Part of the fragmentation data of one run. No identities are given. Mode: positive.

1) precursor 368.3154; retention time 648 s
> 368.3192 [999]
> 326.3057 [417]
> 280.2652 [244]
> 121.1041 [173]
> 263.2329 [156]
> 327.3101 [135]
> 245.2259 [118]
> 97.0278 [104]
> 349.3041 [93]
> 81.0732 [91]

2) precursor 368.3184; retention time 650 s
> 368.3173 [999]
> 145.1028 [240]
> 137.0958 [145]
> 195.0117 [145]
> 126.0655 [141]
> 245.1497 [129]
> 119.0828 [124]
> 135.1118 [120]
> 255.1873 [120]
> 326.3015 [120]

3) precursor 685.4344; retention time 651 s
> 685.4384 [999]
> 683.5029 [154]
> 184.0723 [100]
> 682.4847 [86]
> 664.4572 [80]
> 220.2805 [78]
> 590.3718 [76]
> 683.4443 [76]
> 670.4788 [66]
> 426.2801 [62]

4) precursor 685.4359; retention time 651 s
> 685.4367 [999]
> 683.5103 [65]
> 184.0761 [61]
> 539.1631 [46]
> 683.4266 [46]
> 544.3821 [40]
> 614.2473 [40]
> 676.4637 [40]
> 95.0851 [39]
> 135.8852 [38]

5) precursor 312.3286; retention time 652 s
> 312.3264 [999]
> 256.2613 [238]
> 310.3108 [211]
> 271.1304 [118]
> 123.1186 [106]
> 288.0742 [103]
> 82.9434 [94]
> 95.0863 [87]
> 194.9926 [85]
> 310.2048 [85]

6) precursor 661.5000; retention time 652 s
> 661.4989 [999]
> 337.2346 [631]
> 338.2371 [182]
> 659.4877 [172]
> 347.2560 [135]
> 524.5024 [66]
> 381.2610 [50]
> 216.0627 [45]
> 348.2526 [41]
> 175.1314 [28]

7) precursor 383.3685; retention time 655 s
> 383.3709 [999]
> 161.1331 [187]
> 189.1653 [146]
> 97.1080 [142]
> 340.1886 [128]
> 83.0811 [125]
> 313.2906 [125]
> 135.1102 [121]
> 147.1180 [121]
> 365.3278 [121]

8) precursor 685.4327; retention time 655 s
> 685.4312 [999]
> 683.4981 [127]
> 683.5398 [77]
> 682.4117 [62]
> 683.3856 [54]
> 517.4238 [50]
> 163.0733 [48]
> 178.1227 [47]
> 109.0645 [44]
> 120.0846 [44]

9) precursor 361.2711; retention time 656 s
> 361.2709 [999]
> 219.0204 [129]
> 262.1856 [126]
> 295.0099 [96]
> 317.1754 [96]
> 192.0968 [93]
> 310.2018 [93]
> 99.1132 [90]
> 310.6947 [83]
> 341.2379 [80]

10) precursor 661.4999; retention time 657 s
> 661.5018 [999]
> 337.2348 [150]
> 659.4861 [134]
> 658.4763 [45]
> 363.2422 [32]
> 338.2423 [29]
> 173.0934 [28]
> 381.2650 [27]
> 598.4139 [21]
> 659.4348 [21]

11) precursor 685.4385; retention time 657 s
> 685.4310 [999]
> 683.3955 [85]
> 682.4395 [74]
> 451.4920 [62]
> 92.0518 [61]
> 222.1358 [61]
> 683.4730 [61]
> 674.9278 [55]
> 209.0822 [50]
> 245.1227 [48]

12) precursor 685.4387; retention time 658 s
> 685.4380 [999]
> 682.4741 [91]
> 364.2504 [80]
> 683.3162 [62]
> 122.0977 [51]
> 147.1185 [47]
> 184.0755 [47]
> 288.6925 [45]
> 682.4188 [45]
> 187.1454 [44]

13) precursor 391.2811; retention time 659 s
> 391.2837 [999]
> 184.0777 [53]
> 335.2257 [50]
> 149.0304 [47]
> 95.0865 [44]
> 252.8912 [42]
> 365.1264 [40]
> 105.0534 [36]
> 216.1304 [36]
> 231.0908 [36]

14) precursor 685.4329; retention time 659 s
> 685.4320 [999]
> 683.4227 [99]
> 184.0724 [81]
> 252.1341 [60]
> 668.5043 [58]
> 400.2065 [57]
> 361.0815 [55]
> 327.2382 [54]
> 124.0879 [52]
> 645.8984 [52]

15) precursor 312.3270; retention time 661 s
> 312.3286 [999]
> 310.3083 [226]
> 136.1212 [75]
> 109.1047 [66]
> 279.1606 [65]
> 280.1203 [54]
> 135.1190 [44]
> 156.0753 [39]
> 269.0452 [37]
> 195.1400 [34]

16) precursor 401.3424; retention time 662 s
> 401.3418 [999]
> 253.1934 [160]
> 228.1915 [124]
> 365.3289 [118]
> 399.2786 [116]
> 381.3535 [107]
> 359.0421 [105]
> 297.2915 [99]
> 392.0378 [94]
> 117.0726 [91]

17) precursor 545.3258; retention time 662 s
> 545.3256 [999]
> 543.3854 [264]
> 543.4835 [63]
> 282.2238 [62]
> 137.0594 [60]
> 165.0873 [60]
> 542.3755 [53]
> 188.1143 [52]
> 418.2884 [46]
> 149.0189 [45]

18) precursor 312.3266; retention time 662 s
> 312.3226 [999]
> 310.3153 [320]
> 279.1638 [112]
> 251.1308 [77]
> 309.6961 [75]
> 139.1517 [72]
> 88.0749 [54]
> 295.1655 [54]
> 139.1130 [52]
> 245.0638 [50]

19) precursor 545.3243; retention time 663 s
> 545.3218 [999]
> 543.3902 [175]
> 254.1463 [119]
> 116.0736 [85]
> 507.3815 [81]
> 417.3768 [79]
> 371.7516 [75]
> 125.1004 [71]
> 149.1374 [69]
> 543.4377 [69]

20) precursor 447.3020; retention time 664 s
> 447.3003 [999]
> 231.1555 [172]
> 230.1485 [132]
> 216.1397 [121]
> 445.3424 [121]
> 391.2363 [97]
> 186.0871 [95]
> 430.2743 [94]
> 445.2633 [90]
> 431.2815 [89]

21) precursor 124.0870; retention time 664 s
> 124.0870 [999]
> 107.0590 [16]

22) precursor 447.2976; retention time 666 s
> 447.2941 [999]
> 165.0904 [360]
> 428.3657 [284]
> 427.3621 [217]
> 231.1519 [194]
> 203.1159 [168]
> 202.1233 [161]
> 389.2282 [161]
> 429.3593 [135]
> 391.2419 [110]

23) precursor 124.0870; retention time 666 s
> 124.0870 [999]
> 124.0392 [306]
> 123.0928 [157]
> 122.9657 [38]

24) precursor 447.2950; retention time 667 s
> 447.2900 [999]
> 428.3658 [212]
> 427.3620 [168]
> 165.0918 [157]
> 205.1257 [157]
> 230.1459 [144]
> 231.1505 [135]
> 202.1196 [120]
> 203.1146 [96]
> 429.3649 [94]

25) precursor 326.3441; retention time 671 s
> 326.3432 [999]
> 256.2619 [144]
> 135.1130 [39]
> 285.2767 [32]
> 149.1345 [30]
> 243.8826 [29]
> 118.0709 [28]
> 261.8952 [28]
> 265.2520 [27]
> 311.2917 [27]

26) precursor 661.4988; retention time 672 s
> 661.4985 [999]
> 659.4911 [346]
> 658.4760 [144]
> 551.3331 [119]
> 658.4286 [85]
> 659.4240 [73]
> 363.2360 [61]
> 321.2372 [59]
> 607.3867 [52]
> 409.2583 [49]

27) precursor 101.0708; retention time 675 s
> 101.0701 [999]
> 97.0101 [108]

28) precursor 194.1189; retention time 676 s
> 194.1205 [999]
> 135.0434 [149]
> 136.0599 [94]
> 135.9246 [75]
> 128.9794 [68]
> 155.1444 [62]

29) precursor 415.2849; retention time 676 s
> 415.2869 [999]
> 413.2801 [164]
> 185.1041 [146]
> 413.3398 [146]
> 298.8193 [115]
> 355.3471 [115]
> 149.1308 [111]
> 208.0695 [107]
> 349.8246 [93]
> 93.0694 [89]

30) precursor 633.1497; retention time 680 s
> 633.1500 [999]
> 631.4543 [92]
> 630.4573 [39]
> 373.1073 [38]
> 630.4066 [33]
> 629.4242 [28]
> 630.5215 [26]
> 299.0653 [25]
> 279.2358 [24]
> 631.3336 [24]

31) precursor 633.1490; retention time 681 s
> 633.1482 [999]
> 373.0933 [38]
> 631.4498 [34]
> 357.0658 [26]
> 447.1180 [22]
> 371.1018 [19]
> 301.0558 [19]
> 631.5014 [19]
> 372.0994 [16]
> 630.4554 [16]

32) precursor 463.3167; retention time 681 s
> 463.3146 [999]
> 461.3135 [110]
> 236.1521 [92]
> 371.2234 [92]
> 163.1530 [82]
> 164.0814 [76]
> 177.1586 [68]
> 347.2831 [68]
> 247.0776 [66]
> 276.2126 [66]

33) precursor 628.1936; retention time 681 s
> 371.1024 [999]
> 355.0710 [578]
> 299.0625 [482]
> 285.0116 [446]
> 445.1197 [442]
> 223.0624 [387]
> 372.1011 [313]
> 356.0613 [185]
> 373.0961 [177]
> 224.0703 [172]

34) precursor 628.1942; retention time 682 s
> 371.1030 [999]
> 355.0685 [883]
> 223.0627 [762]
> 225.0430 [604]
> 299.0592 [580]
> 356.0714 [522]
> 372.1036 [355]
> 285.0079 [346]
> 297.0806 [346]
> 300.0707 [295]

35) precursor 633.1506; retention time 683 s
> 633.1484 [999]
> 373.0985 [43]
> 631.4492 [35]
> 223.0635 [33]
> 372.1033 [32]
> 216.1421 [31]
> 630.4407 [30]
> 355.0698 [25]
> 447.1241 [25]
> 630.5168 [23]

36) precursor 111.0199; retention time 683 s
> 97.0095 [999]
> 88.0052 [653]
> 109.0205 [336]
> 106.0161 [271]
> 100.0109 [261]
> 98.0025 [206]
> 79.0003 [191]
> 107.0134 [176]
> 101.0117 [166]

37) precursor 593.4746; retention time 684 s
> 593.4768 [999]
> 321.2421 [106]
> 591.4570 [79]
> 590.4459 [56]
> 355.0713 [49]
> 295.2201 [39]
> 470.3318 [35]
> 591.3867 [28]
> 319.2199 [25]
> 450.2939 [25]

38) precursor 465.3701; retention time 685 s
> 465.3685 [999]
> 463.3532 [258]
> 463.3194 [183]
> 430.7145 [45]
> 463.2695 [44]
> 358.9729 [39]
> 311.1718 [37]
> 336.3750 [37]
> 105.0338 [34]
> 249.7325 [33]

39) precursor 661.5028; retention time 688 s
> 661.5008 [999]
> 659.4816 [220]
> 658.4730 [149]
> 109.1030 [41]
> 551.3371 [36]
> 594.4797 [35]
> 260.0703 [34]
> 401.1470 [34]
> 641.4980 [33]
> 217.1530 [32]

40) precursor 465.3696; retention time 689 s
> 465.3683 [999]
> 463.3554 [362]
> 435.3661 [71]
> 463.1702 [71]
> 463.2848 [71]
> 462.3211 [69]
> 191.1441 [50]
> 463.4208 [50]
> 338.1736 [47]
> 461.1084 [47]

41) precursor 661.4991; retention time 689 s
> 661.4975 [999]
> 659.4855 [510]
> 495.2734 [125]
> 658.4629 [120]
> 659.3780 [89]
> 162.1376 [84]
> 608.3990 [82]
> 551.3483 [80]
> 363.2491 [75]
> 396.2188 [71]

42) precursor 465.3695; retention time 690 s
> 465.3683 [999]
> 463.3495 [482]
> 129.0575 [74]
> 422.8603 [63]
> 435.3074 [56]
> 365.1495 [54]
> 381.3174 [54]
> 125.1288 [52]
> 234.1547 [52]
> 458.7069 [52]

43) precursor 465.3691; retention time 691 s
> 465.3669 [999]
> 463.3565 [371]
> 192.0023 [47]
> 249.2597 [46]
> 443.3556 [46]
> 125.0038 [44]
> 429.0053 [44]
> 331.8997 [42]
> 424.3577 [42]
> 338.3500 [41]

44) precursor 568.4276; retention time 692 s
> 568.4286 [999]
> 477.3604 [128]
> 184.1225 [116]
> 185.1305 [95]
> 211.1493 [87]
> 130.0750 [85]
> 199.1497 [84]
> 132.0936 [80]
> 476.3666 [80]
> 209.8061 [78]

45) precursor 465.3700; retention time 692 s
> 465.3698 [999]
> 463.3500 [654]
> 159.0209 [76]
> 389.1963 [64]
> 360.2112 [62]
> 250.1770 [60]
> 463.2105 [60]
> 153.0546 [55]
> 97.0661 [53]
> 179.1107 [53]

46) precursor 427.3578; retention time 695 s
> 427.3602 [999]
> 109.1003 [379]
> 409.3549 [235]
> 127.1097 [178]
> 425.2923 [126]
> 393.3670 [123]
> 376.2097 [120]
> 83.0594 [114]
> 131.0872 [114]
> 129.0906 [105]

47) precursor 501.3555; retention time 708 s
> 501.3524 [999]
> 148.0132 [304]
> 490.3962 [72]
> 499.3775 [61]
> 125.1274 [57]
> 276.2809 [55]
> 156.1801 [54]
> 164.0932 [54]
> 498.3087 [54]
> 398.1929 [52]

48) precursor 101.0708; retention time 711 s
> 101.0707 [999]
> 98.0073 [183]

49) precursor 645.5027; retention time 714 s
> 645.5062 [999]
> 643.4910 [140]
> 347.2512 [113]
> 642.4766 [66]
> 643.5665 [39]
> 363.2292 [35]
> 403.1071 [33]
> 348.2554 [29]
> 201.1142 [28]
> 596.6495 [27]

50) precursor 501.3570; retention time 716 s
> 501.3517 [999]
> 499.2993 [60]
> 146.9952 [59]
> 375.2985 [59]
> 373.7909 [52]
> 499.3274 [52]
> 193.0411 [45]
> 272.8159 [44]
> 498.3240 [44]
> 109.0251 [42]

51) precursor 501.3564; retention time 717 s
> 501.3494 [999]
> 499.3647 [119]
> 148.0142 [105]
> 374.2559 [84]
> 352.0581 [68]
> 145.0497 [55]
> 211.0276 [53]
> 139.0757 [51]
> 284.8090 [51]
> 295.1016 [51]

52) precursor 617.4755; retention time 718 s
> 617.4753 [999]
> 615.4483 [247]
> 615.4850 [222]
> 347.2581 [106]
> 335.2207 [73]
> 153.1219 [61]
> 353.1578 [57]
> 614.4808 [57]
> 295.2222 [50]
> 608.4700 [49]

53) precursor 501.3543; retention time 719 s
> 501.3545 [999]
> 375.2904 [186]
> 499.3820 [82]
> 432.8794 [65]
> 85.0325 [64]
> 312.1946 [64]
> 312.7812 [58]
> 197.9886 [55]
> 253.2113 [55]
> 279.9105 [53]

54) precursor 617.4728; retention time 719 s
> 617.4732 [999]
> 615.4540 [446]
> 614.4842 [191]
> 319.2224 [158]
> 237.1883 [131]
> 594.9075 [115]
> 614.5493 [112]
> 137.1298 [109]
> 575.3981 [97]
> 582.8904 [97]

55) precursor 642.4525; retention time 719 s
> 347.2561 [999]
> 321.2433 [396]
> 348.2564 [124]
> 624.4363 [51]
> 640.4716 [49]
> 347.2166 [48]
> 322.2412 [45]
> 470.3424 [39]
> 639.4411 [39]
> 405.2279 [34]

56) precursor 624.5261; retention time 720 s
> 325.2737 [999]
> 279.2334 [394]
> 307.2601 [394]
> 95.0871 [197]
> 621.4425 [147]
> 326.2754 [146]
> 576.4419 [134]
> 123.1180 [132]
> 622.4749 [130]
> 261.2206 [129]

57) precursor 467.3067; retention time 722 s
> 467.3117 [999]
> 465.3669 [330]
> 104.9907 [221]
> 427.3684 [119]
> 178.1699 [116]
> 448.6955 [105]
> 81.0696 [99]
> 159.1003 [88]
> 427.8022 [88]
> 428.3620 [85]

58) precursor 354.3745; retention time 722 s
> 354.3708 [999]
> 284.2960 [196]
> 263.2390 [76]
> 331.9162 [44]
> 100.0759 [41]
> 135.0750 [39]
> 295.0983 [37]
> 115.9663 [36]
> 265.2617 [36]
> 217.0166 [34]

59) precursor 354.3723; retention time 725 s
> 354.3710 [999]
> 156.1355 [98]
> 173.0993 [91]
> 352.2004 [85]
> 285.3040 [75]
> 169.0297 [72]
> 297.1374 [65]
> 169.9758 [60]
> 284.3044 [60]
> 184.0762 [54]

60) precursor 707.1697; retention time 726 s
> 707.1697 [999]
> 703.5135 [58]
> 704.5117 [53]
> 298.0848 [34]
> 448.1157 [34]
> 373.1075 [34]
> 705.5376 [32]
> 167.0560 [27]
> 211.1284 [27]
> 133.0836 [26]

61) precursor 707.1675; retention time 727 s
> 707.1672 [999]
> 704.5236 [61]
> 357.0647 [49]
> 705.5123 [45]
> 225.0444 [44]
> 360.0270 [28]
> 649.4120 [27]
> 447.1202 [26]
> 361.0213 [24]
> 286.0190 [22]

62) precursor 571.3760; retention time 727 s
> 571.3721 [999]
> 433.2402 [179]
> 434.2398 [159]
> 366.1842 [113]
> 216.1424 [94]
> 554.4671 [94]
> 555.4290 [83]
> 569.4539 [81]
> 292.2299 [76]
> 133.0904 [74]

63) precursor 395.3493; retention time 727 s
> 95.9456 [999]
> 289.2980 [820]
> 339.1402 [794]
> 378.2191 [794]
> 147.1163 [692]
> 303.2742 [666]
> 227.1186 [615]
> 371.0623 [615]
> 173.0064 [589]
> 216.0052 [589]

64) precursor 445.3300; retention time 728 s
> 445.3307 [999]
> 216.1374 [122]
> 422.8520 [83]
> 267.1719 [76]
> 158.1019 [69]
> 357.3221 [69]
> 399.2756 [69]
> 163.1511 [67]
> 443.2938 [67]
> 217.1614 [62]

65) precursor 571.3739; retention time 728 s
> 571.3710 [999]
> 433.2300 [132]
> 391.1953 [117]
> 569.4235 [114]
> 434.2317 [112]
> 568.4400 [99]
> 379.2020 [91]
> 435.2566 [88]
> 137.1292 [86]
> 248.9031 [86]

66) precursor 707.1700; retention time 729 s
> 707.1680 [999]
> 705.4478 [24]
> 225.0542 [23]
> 372.1055 [22]
> 704.5049 [22]
> 226.0407 [22]
> 703.5289 [21]
> 328.2908 [20]
> 705.3851 [20]
> 360.0280 [20]

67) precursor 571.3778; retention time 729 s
> 571.3774 [999]
> 433.2389 [207]
> 434.2354 [173]
> 569.3920 [140]
> 379.1813 [101]
> 398.2652 [90]
> 503.3062 [90]
> 386.7593 [74]
> 535.4082 [74]
> 553.4655 [74]

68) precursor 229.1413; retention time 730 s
> 229.1434 [999]
> 184.8922 [202]
> 175.9980 [84]
> 116.9716 [67]
> 186.9786 [67]
> 215.1286 [67]
> 90.9729 [65]
> 135.0624 [62]
> 115.9625 [56]

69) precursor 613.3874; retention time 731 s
> 613.3870 [999]
> 571.3719 [166]
> 611.5422 [122]
> 610.4758 [115]
> 611.4010 [83]
> 377.1697 [81]
> 352.2663 [79]
> 223.0752 [77]
> 221.9498 [73]
> 550.2207 [71]

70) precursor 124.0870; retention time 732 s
> 124.0871 [999]
> 123.0913 [103]
> 124.0403 [87]
> 123.0719 [30]

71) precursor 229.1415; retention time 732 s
> 229.1393 [999]
> 182.0544 [189]
> 163.9638 [125]
> 119.9664 [83]
> 148.0870 [64]
> 142.9949 [53]

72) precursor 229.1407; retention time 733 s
> 164.9693 [999]
> 181.9798 [885]
> 182.8921 [827]
> 145.9559 [656]
> 204.1062 [656]
> 90.9766 [628]
> 200.9769 [628]
> 151.1456 [571]
> 221.8951 [428]

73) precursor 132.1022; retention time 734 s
> 132.1037 [999]
> 86.0958 [960]
> 97.0107 [137]
> 109.0212 [102]
> 111.0189 [90]

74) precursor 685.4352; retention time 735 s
> 685.4311 [999]
> 683.4722 [170]
> 682.4811 [80]
> 343.1779 [56]
> 157.1259 [50]
> 355.0703 [48]
> 224.1393 [42]
> 529.4235 [40]
> 630.5143 [40]
> 665.4682 [40]

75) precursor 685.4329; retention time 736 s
> 685.4341 [999]
> 683.5078 [111]
> 184.0772 [65]
> 391.2293 [53]
> 98.1030 [50]
> 251.1315 [48]
> 247.8317 [47]
> 407.1952 [47]
> 83.0627 [45]
> 682.5051 [45]

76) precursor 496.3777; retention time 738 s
> 216.1390 [999]
> 201.1149 [280]
> 496.3770 [106]
> 217.1428 [104]
> 494.3656 [70]
> 172.0787 [66]
> 235.1433 [48]
> 284.8262 [41]
> 173.0828 [38]
> 214.0444 [34]

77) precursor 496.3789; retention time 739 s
> 216.1381 [999]
> 201.1167 [437]
> 217.1388 [170]
> 202.1183 [92]
> 234.1455 [88]
> 494.3746 [77]
> 455.3103 [56]
> 216.1056 [52]
> 285.8209 [52]
> 477.2978 [52]

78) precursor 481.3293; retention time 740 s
> 481.3249 [999]
> 119.0085 [313]
> 218.1524 [204]
> 352.9994 [141]
> 239.1093 [133]
> 319.7209 [133]
> 254.1013 [125]
> 158.0724 [121]
> 458.2527 [121]
> 123.0439 [118]

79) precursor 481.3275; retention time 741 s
> 481.3214 [999]
> 407.2982 [222]
> 119.0107 [208]
> 236.2538 [120]
> 116.0687 [117]
> 183.1033 [113]
> 279.2765 [113]
> 465.5215 [109]
> 237.0974 [106]
> 339.2881 [95]

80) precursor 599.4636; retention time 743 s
> 599.4568 [999]
> 597.4534 [255]
> 597.5480 [180]
> 315.0308 [111]
> 261.2287 [108]
> 83.0815 [86]
> 388.3417 [83]
> 581.4901 [83]
> 151.1152 [75]
> 214.1286 [75]

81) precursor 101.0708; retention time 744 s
> 101.0705 [999]
> 88.0212 [38]

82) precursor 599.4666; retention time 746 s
> 599.4616 [999]
> 597.4504 [204]
> 596.4393 [161]
> 597.5335 [129]
> 319.2260 [116]
> 596.9069 [107]
> 562.6230 [99]
> 597.3732 [71]
> 162.9118 [62]
> 492.4053 [62]

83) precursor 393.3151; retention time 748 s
> 393.3111 [999]
> 253.1573 [158]
> 268.1910 [145]
> 157.1003 [130]
> 391.2555 [123]
> 215.1400 [120]
> 268.7807 [107]
> 167.0387 [101]
> 254.1403 [101]
> 212.1562 [89]

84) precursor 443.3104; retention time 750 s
> 443.3100 [999]
> 104.9927 [124]
> 441.3182 [86]
> 384.3010 [71]
> 99.0789 [59]
> 231.9114 [57]
> 178.1608 [52]
> 137.0976 [50]
> 95.0850 [45]
> 179.1040 [45]

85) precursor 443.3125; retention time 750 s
> 443.3087 [999]
> 104.9946 [121]
> 441.2825 [55]
> 441.3351 [51]
> 133.0256 [38]
> 216.1423 [32]
> 352.6780 [31]
> 135.1105 [28]
> 83.0521 [23]
> 180.9227 [23]

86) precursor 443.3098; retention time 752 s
> 443.3130 [999]
> 104.9929 [156]
> 441.3397 [87]
> 440.1674 [46]
> 418.3717 [37]
> 383.2961 [31]
> 115.9642 [29]
> 126.1024 [29]
> 355.8786 [29]
> 155.0829 [28]

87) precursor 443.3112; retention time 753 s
> 443.3094 [999]
> 104.9910 [190]
> 441.3128 [109]
> 441.3534 [88]
> 383.2851 [87]
> 153.0931 [65]
> 441.1929 [61]
> 174.0814 [50]
> 269.8680 [50]
> 324.7940 [48]

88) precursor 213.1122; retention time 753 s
> 213.1135 [999]
> 130.0835 [102]
> 137.0960 [96]
> 186.0559 [79]

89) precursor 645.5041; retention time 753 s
> 645.5064 [999]
> 643.4899 [708]
> 642.4800 [125]
> 337.2353 [83]
> 347.3092 [40]
> 362.2371 [40]
> 363.2517 [39]
> 323.2542 [37]
> 443.3390 [28]
> 168.0794 [27]

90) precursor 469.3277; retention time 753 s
> 469.3275 [999]
> 466.5351 [254]
> 104.9884 [128]
> 467.5392 [91]
> 409.2962 [47]
> 410.3080 [43]
> 333.1196 [36]
> 467.3467 [34]
> 467.4745 [34]
> 466.4351 [33]

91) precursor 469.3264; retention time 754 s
> 469.3267 [999]
> 466.5333 [189]
> 104.9893 [165]
> 467.5365 [54]
> 466.5702 [52]
> 410.3147 [45]
> 284.7763 [30]
> 454.1579 [29]
> 390.3145 [28]
> 409.2960 [28]

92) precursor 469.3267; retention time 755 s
> 469.3285 [999]
> 466.5334 [141]
> 104.9930 [126]
> 467.5297 [88]
> 409.3089 [64]
> 284.8088 [38]
> 410.3080 [31]
> 133.0195 [29]
> 234.1560 [26]
> 467.4039 [26]

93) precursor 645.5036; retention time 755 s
> 645.5060 [999]
> 643.4910 [460]
> 642.4796 [98]
> 337.2316 [66]
> 642.5588 [41]
> 363.2493 [36]
> 642.3371 [26]
> 355.0752 [25]
> 223.1491 [19]
> 348.2491 [19]

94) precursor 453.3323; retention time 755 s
> 453.3362 [999]
> 451.3171 [149]
> 451.4210 [114]
> 196.1350 [109]
> 408.2602 [104]
> 451.3474 [101]
> 424.7583 [86]
> 166.0815 [78]
> 399.3249 [71]
> 450.3431 [71]

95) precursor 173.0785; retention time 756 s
> 173.0782 [999]
> 157.0871 [59]

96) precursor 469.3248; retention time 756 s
> 469.3237 [999]
> 466.5379 [189]
> 104.9902 [177]
> 467.5433 [97]
> 165.0929 [55]
> 409.3033 [53]
> 352.8000 [50]
> 207.1090 [48]
> 399.7701 [36]
> 200.1931 [31]

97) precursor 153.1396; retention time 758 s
> 153.1383 [999]
> 126.0663 [104]
> 124.0859 [43]
> 126.0467 [38]

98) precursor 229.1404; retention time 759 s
> 229.1428 [999]
> 184.8947 [149]
> 186.9802 [140]
> 147.9529 [113]
> 145.9565 [51]
> 187.9765 [51]
> 202.9012 [51]
> 213.1407 [49]
> 182.8900 [47]
> 189.1080 [27]

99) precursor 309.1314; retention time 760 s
> 309.1320 [999]
> 262.8634 [111]
> 129.0902 [107]
> 287.9836 [99]
> 161.1411 [83]
> 249.1119 [83]
> 198.0732 [78]
> 288.8992 [78]

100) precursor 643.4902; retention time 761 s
> 643.4858 [999]
> 641.4730 [335]
> 640.4747 [139]
> 232.1340 [112]
> 432.2595 [84]
> 641.4210 [77]
> 363.2494 [70]
> 335.2221 [68]
> 635.6448 [57]
> 164.1580 [55]

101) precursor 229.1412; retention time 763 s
> 229.1419 [999]
> 189.1073 [110]
> 165.9583 [100]
> 119.9789 [89]
> 186.9870 [78]
> 148.0854 [46]

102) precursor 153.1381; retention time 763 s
> 153.1370 [999]
> 114.0922 [148]
> 126.0634 [118]
> 120.9684 [93]

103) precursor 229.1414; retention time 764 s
> 229.1406 [999]
> 184.8846 [131]
> 115.9671 [122]
> 119.9768 [92]
> 148.0879 [79]
> 149.0462 [79]
> 141.9840 [72]
> 144.0593 [72]
> 167.0669 [66]
> 186.9800 [59]

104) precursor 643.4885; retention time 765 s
> 643.4875 [999]
> 641.4781 [428]
> 363.2534 [144]
> 365.2788 [70]
> 361.2343 [58]
> 237.2260 [55]
> 364.2506 [48]
> 640.4830 [44]
> 145.0628 [40]
> 337.2410 [39]

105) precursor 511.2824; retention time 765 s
> 142.9382 [999]
> 511.2769 [418]
> 144.9353 [104]
> 509.3816 [88]
> 469.3375 [85]
> 235.8871 [83]
> 487.7726 [78]
> 229.1860 [72]
> 508.8631 [72]
> 101.0758 [69]

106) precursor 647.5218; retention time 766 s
> 647.5209 [999]
> 645.5000 [212]
> 644.4908 [146]
> 365.2661 [43]
> 366.2682 [39]
> 363.2474 [25]
> 195.8507 [24]
> 209.7757 [23]
> 255.9677 [21]
> 341.2018 [21]

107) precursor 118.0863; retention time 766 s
> 118.0849 [999]
> 118.1242 [158]
> 116.9741 [105]
> 117.9785 [101]
> 117.9589 [81]

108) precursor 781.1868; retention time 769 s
> 781.1893 [999]
> 184.0737 [57]
> 779.5126 [51]
> 297.0880 [49]
> 355.0666 [48]
> 371.0971 [46]
> 285.0092 [44]
> 446.1111 [39]
> 285.1739 [35]
> 373.4401 [32]

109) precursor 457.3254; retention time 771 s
> 457.3252 [999]
> 119.0088 [435]
> 454.3324 [154]
> 455.3346 [120]
> 455.2438 [84]
> 383.2890 [68]
> 404.9840 [57]
> 423.3290 [57]
> 378.1214 [56]
> 104.9927 [53]

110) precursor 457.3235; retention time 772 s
> 457.3214 [999]
> 119.0076 [260]
> 187.0422 [145]
> 104.9934 [113]
> 454.3321 [85]
> 455.3342 [67]
> 427.7997 [56]
> 188.0361 [48]
> 91.0532 [47]
> 97.0784 [45]

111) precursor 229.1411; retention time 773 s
> 229.1444 [999]
> 163.9625 [181]
> 84.0462 [105]
> 148.0867 [105]
> 108.0448 [93]
> 175.9843 [82]
> 142.9897 [61]

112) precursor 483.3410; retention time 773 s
> 483.3427 [999]
> 119.0082 [242]
> 409.3109 [83]
> 481.2012 [37]
> 480.5442 [34]
> 467.3457 [31]
> 410.3036 [30]
> 421.4202 [28]
> 142.1216 [27]
> 439.7504 [27]

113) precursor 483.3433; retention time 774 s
> 483.3455 [999]
> 119.0098 [108]
> 149.1309 [55]
> 160.0774 [53]
> 451.5260 [50]
> 120.0110 [44]
> 480.5384 [43]
> 121.1046 [41]
> 410.2984 [41]
> 417.2620 [41]

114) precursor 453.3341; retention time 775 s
> 453.3322 [999]
> 187.0375 [699]
> 188.0401 [39]
> 119.0082 [38]
> 451.3273 [26]
> 387.9889 [21]
> 451.3529 [21]
> 186.9751 [21]
> 267.2679 [18]
> 451.2942 [18]

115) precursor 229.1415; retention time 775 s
> 229.1415 [999]
> 119.9755 [126]
> 145.9624 [76]
> 146.9544 [61]
> 141.9837 [59]
> 118.9628 [56]
> 163.9615 [54]
> 189.1122 [54]
> 94.9431 [50]
> 149.0934 [39]

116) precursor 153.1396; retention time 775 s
> 153.1411 [999]
> 87.0919 [77]
> 138.0831 [52]

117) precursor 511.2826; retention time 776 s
> 142.9385 [999]
> 511.2753 [272]
> 160.9474 [173]
> 264.2794 [132]
> 457.3214 [124]
> 282.2794 [107]
> 301.1429 [85]
> 495.4592 [85]
> 240.0236 [83]
> 508.8863 [80]

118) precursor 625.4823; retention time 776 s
> 625.4785 [999]
> 457.3156 [177]
> 622.4438 [158]
> 623.4578 [130]
> 623.5414 [96]
> 622.0214 [89]
> 622.4847 [89]
> 319.2267 [75]
> 483.3342 [70]
> 208.0057 [68]

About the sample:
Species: Mus musculus
Acquired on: maXis
Study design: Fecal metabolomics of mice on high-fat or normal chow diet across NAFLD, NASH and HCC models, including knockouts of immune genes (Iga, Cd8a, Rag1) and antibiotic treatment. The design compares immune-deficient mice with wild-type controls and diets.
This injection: time: 5 months; treatment: normal chow diet; strain: FVB; extract: ethanol-water (9:1); method: reverse phase C18, ESI positive, maXis Impact HD; health: FVB none; antibiotics: none; material: feces
Study: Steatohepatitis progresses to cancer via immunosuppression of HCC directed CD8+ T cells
